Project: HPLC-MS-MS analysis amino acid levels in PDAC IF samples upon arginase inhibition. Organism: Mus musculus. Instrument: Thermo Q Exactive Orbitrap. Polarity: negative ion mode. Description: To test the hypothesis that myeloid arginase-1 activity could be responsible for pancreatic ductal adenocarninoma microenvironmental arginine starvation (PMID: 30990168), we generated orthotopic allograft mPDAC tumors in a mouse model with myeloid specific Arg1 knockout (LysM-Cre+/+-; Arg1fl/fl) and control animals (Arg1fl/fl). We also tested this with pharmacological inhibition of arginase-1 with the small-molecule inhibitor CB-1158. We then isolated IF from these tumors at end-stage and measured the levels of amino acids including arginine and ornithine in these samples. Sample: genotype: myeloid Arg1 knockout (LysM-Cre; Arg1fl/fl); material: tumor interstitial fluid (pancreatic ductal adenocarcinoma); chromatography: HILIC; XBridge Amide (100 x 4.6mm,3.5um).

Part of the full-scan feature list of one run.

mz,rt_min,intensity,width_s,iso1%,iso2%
274.020,6.43,5.2e4,10,-,-
269.176,6.43,4.8e4,13,-,-
337.070,6.43,4.8e4,7,-,-
374.993,6.43,4.5e4,33,-,-
202.027,6.43,4.3e4,47,-,-
257.042,6.43,4.2e4,23,-,-
210.018,6.43,4.0e4,13,-,-
242.007,6.43,3.8e4,13,-,-
309.102,6.43,3.7e4,11,-,-
324.085,6.43,3.4e4,6,-,-
142.015,6.43,3.2e4,62,-,-
162.077,6.43,3.0e4,14,-,-
112.999,6.43,3.0e4,11,-,-
183.007,6.45,1.4e5,39,-,-
250.982,6.45,7.8e4,16,-,-
383.003,6.45,6.8e4,23,-,-
345.131,6.45,6.0e4,6,-,-
277.020,6.45,5.1e4,10,-,-
129.030,6.45,4.9e4,11,-,-
396.983,6.45,3.4e4,7,-,-
253.145,6.45,3.1e4,6,-,-
312.927,6.45,2.2e4,6,-,-
323.044,6.47,9.5e4,9,-,-
103.004,6.47,5.8e4,14,-,-
180.034,6.47,4.1e4,7,-,-
117.051,6.47,3.4e4,7,-,-
173.033,6.47,3.1e4,6,-,-
412.958,6.47,3.1e4,16,-,-
89.037,6.47,2.9e4,24,-,-
203.104,6.47,2.8e4,7,-,-
72.993,6.50,4.8e5,17,-,-
135.971,6.50,2.2e5,68,-,-
209.999,6.50,1.1e5,11,-,-
315.084,6.50,1.0e5,7,-,-
225.028,6.50,8.0e4,10,-,-
174.041,6.50,7.8e4,16,-,-
184.098,6.50,7.8e4,11,-,-
255.091,6.50,6.1e4,6,-,-
198.054,6.50,5.5e4,7,-,-
336.971,6.50,5.3e4,32,-,-
169.027,6.50,4.7e4,9,-,-
146.986,6.50,4.6e4,16,-,-
352.945,6.50,4.2e4,26,-,-
185.004,6.50,4.1e4,39,-,-
188.020,6.50,3.3e4,13,-,-
476.183,6.50,3.2e4,11,-,-
126.905,6.52,7.6e5,11,-,-
83.025,6.52,7.4e5,17,-,-
172.098,6.52,5.8e5,9,10,-
149.028,6.52,5.5e5,10,-,-
208.002,6.52,4.0e5,11,-,-
261.134,6.52,2.7e5,9,-,-
173.005,6.52,2.5e5,19,-,-
154.045,6.52,2.3e5,10,-,-
112.986,6.52,1.9e5,23,-,-
143.071,6.52,1.6e5,41,-,-
305.088,6.52,1.4e5,10,-,-
210.932,6.52,1.1e5,17,-,-
377.114,6.52,1.1e5,9,-,-
175.001,6.52,8.9e4,19,-,-
117.997,6.52,8.2e4,9,-,-
309.171,6.52,7.6e4,9,-,-
220.996,6.52,7.0e4,41,-,-
346.115,6.52,6.6e4,9,-,-
220.065,6.52,6.0e4,7,-,-
360.239,6.52,4.7e4,9,-,-
61.020,6.52,4.6e4,13,-,-
191.115,6.52,4.3e4,7,-,-
286.912,6.52,4.0e4,16,-,-
252.978,6.52,3.6e4,9,-,-
243.027,6.52,3.5e4,19,-,-
236.971,6.52,3.4e4,55,-,-
97.066,6.52,3.1e4,6,-,-
140.035,6.52,3.1e4,55,-,-
232.046,6.52,2.9e4,6,-,-
126.020,6.52,2.6e4,42,-,-
293.055,6.55,3.0e5,7,-,-
352.068,6.55,2.9e5,9,16,-
208.935,6.55,2.7e5,19,-,-
71.050,6.55,2.2e5,10,-,-
125.024,6.55,2.1e5,10,-,-
159.066,6.55,1.2e5,11,-,-
260.041,6.55,1.1e5,10,-,-
134.061,6.55,1.0e5,7,-,-
130.033,6.55,1.0e5,10,-,-
144.030,6.55,9.1e4,23,-,-
257.176,6.55,8.7e4,11,-,-
295.052,6.55,7.4e4,9,-,-
99.045,6.55,7.0e4,11,-,-
196.995,6.55,6.1e4,13,-,-
241.012,6.55,5.7e4,19,-,-
190.018,6.55,4.2e4,13,-,-
133.037,6.55,3.6e4,6,-,-
209.934,6.55,3.5e4,14,-,-
90.019,6.57,6.1e5,10,-,-
309.083,6.57,4.0e5,16,16,-
122.976,6.57,3.0e5,14,-,-
174.023,6.57,2.9e5,17,-,-
172.958,6.57,2.7e5,11,-,-
130.957,6.57,1.5e5,24,-,-
345.094,6.57,1.3e5,6,-,-
257.078,6.57,1.2e5,9,-,-
225.044,6.57,1.1e5,9,-,-
308.099,6.57,9.0e4,17,-,-
161.082,6.57,8.0e4,16,-,-
141.056,6.57,7.2e4,9,-,-
232.925,6.57,7.1e4,11,-,-
146.965,6.57,7.1e4,9,-,-
317.099,6.57,5.4e4,14,-,-
138.093,6.57,5.3e4,65,-,-
232.979,6.57,4.5e4,10,-,-
323.098,6.57,4.5e4,7,-,-
182.023,6.57,4.0e4,13,-,-
116.043,6.57,3.0e4,19,-,-
65.258,6.57,2.9e4,6,-,-
127.051,6.57,2.4e4,7,-,-
133.051,6.59,7.0e5,9,-,-
169.012,6.59,2.0e5,13,-,-
144.967,6.59,1.9e5,10,-,-
264.035,6.59,1.7e5,11,-,-
160.941,6.59,1.4e5,9,-,-
197.007,6.59,1.4e5,9,-,-
203.093,6.59,1.2e5,9,-,-
188.093,6.59,1.1e5,10,-,-
370.078,6.59,9.4e4,9,-,-
148.044,6.59,5.0e4,46,-,-
92.975,6.59,4.8e4,7,-,-
167.035,6.59,4.6e4,7,-,-
119.046,6.59,4.6e4,7,-,-
210.975,6.59,4.3e4,20,-,-
173.070,6.59,3.9e4,17,-,-
169.874,6.59,3.2e4,26,-,-
123.902,6.62,6.4e5,29,-,-
124.988,6.62,4.9e5,16,8,-
87.006,6.62,2.9e5,11,-,-
125.900,6.62,1.9e5,27,-,-
184.986,6.62,1.5e5,14,-,-
87.045,6.62,1.2e5,17,-,-
177.023,6.62,1.1e5,12,-,-
282.046,6.62,1.1e5,10,-,-
87.004,6.62,8.2e4,10,-,-
116.935,6.62,8.1e4,30,-,-
127.897,6.62,8.1e4,29,-,-
127.004,6.62,7.3e4,16,-,-
174.099,6.62,6.8e4,44,-,-
197.032,6.62,6.0e4,6,-,-
244.998,6.62,5.6e4,11,-,-
199.012,6.62,5.6e4,22,-,-
154.015,6.62,4.9e4,24,-,-
112.004,6.62,4.5e4,16,-,-
218.031,6.62,4.4e4,12,-,-
140.983,6.62,4.3e4,17,-,-
241.181,6.62,2.9e4,11,-,-
190.054,6.64,4.2e5,12,-,-
200.020,6.64,3.4e5,17,-,-
114.936,6.64,1.6e5,29,-,-
172.025,6.64,1.2e5,22,-,-
288.036,6.64,1.0e5,7,-,-
84.009,6.64,8.1e4,27,-,-
227.091,6.64,7.9e4,10,-,-
231.044,6.64,7.7e4,13,-,-
364.070,6.64,7.3e4,10,-,-
325.078,6.64,6.1e4,9,-,-
210.972,6.64,5.9e4,33,-,-
307.067,6.64,5.7e4,13,-,-
264.044,6.64,3.8e4,16,-,-
180.088,6.64,3.6e4,50,-,-
273.024,6.64,3.5e4,10,-,-
91.051,6.64,3.2e4,16,-,-
365.037,6.67,5.3e5,12,10,-
83.014,6.67,3.6e5,14,-,-
281.051,6.67,2.6e5,17,13,-
226.987,6.67,2.2e5,9,-,-
120.038,6.67,1.9e5,418,-,-
235.997,6.67,1.9e5,13,-,-
196.986,6.67,1.5e5,16,-,-
208.994,6.67,1.4e5,27,-,-
142.993,6.67,1.3e5,16,-,-
143.003,6.67,1.0e5,26,-,-
382.082,6.67,9.3e4,10,-,-
237.994,6.67,7.7e4,12,-,-
280.068,6.67,6.7e4,17,-,-
158.119,6.67,6.6e4,9,-,-
291.036,6.67,6.6e4,12,-,-
156.001,6.67,6.4e4,179,-,-
118.015,6.67,5.6e4,12,-,-
227.034,6.67,5.4e4,10,-,-
226.957,6.67,5.4e4,10,-,-
185.057,6.67,4.5e4,7,-,-
292.031,6.67,4.2e4,9,-,-
309.047,6.67,4.1e4,16,-,-
119.025,6.67,3.2e4,25,-,-
229.087,6.67,2.9e4,9,-,-
180.042,6.67,2.9e4,62,-,-
68.998,6.67,2.9e4,23,-,-
102.020,6.69,4.2e5,16,-,-
364.052,6.69,3.1e5,13,15,58
251.041,6.69,1.7e5,14,-,-
137.025,6.69,1.3e5,13,-,-
175.025,6.69,1.3e5,16,-,-
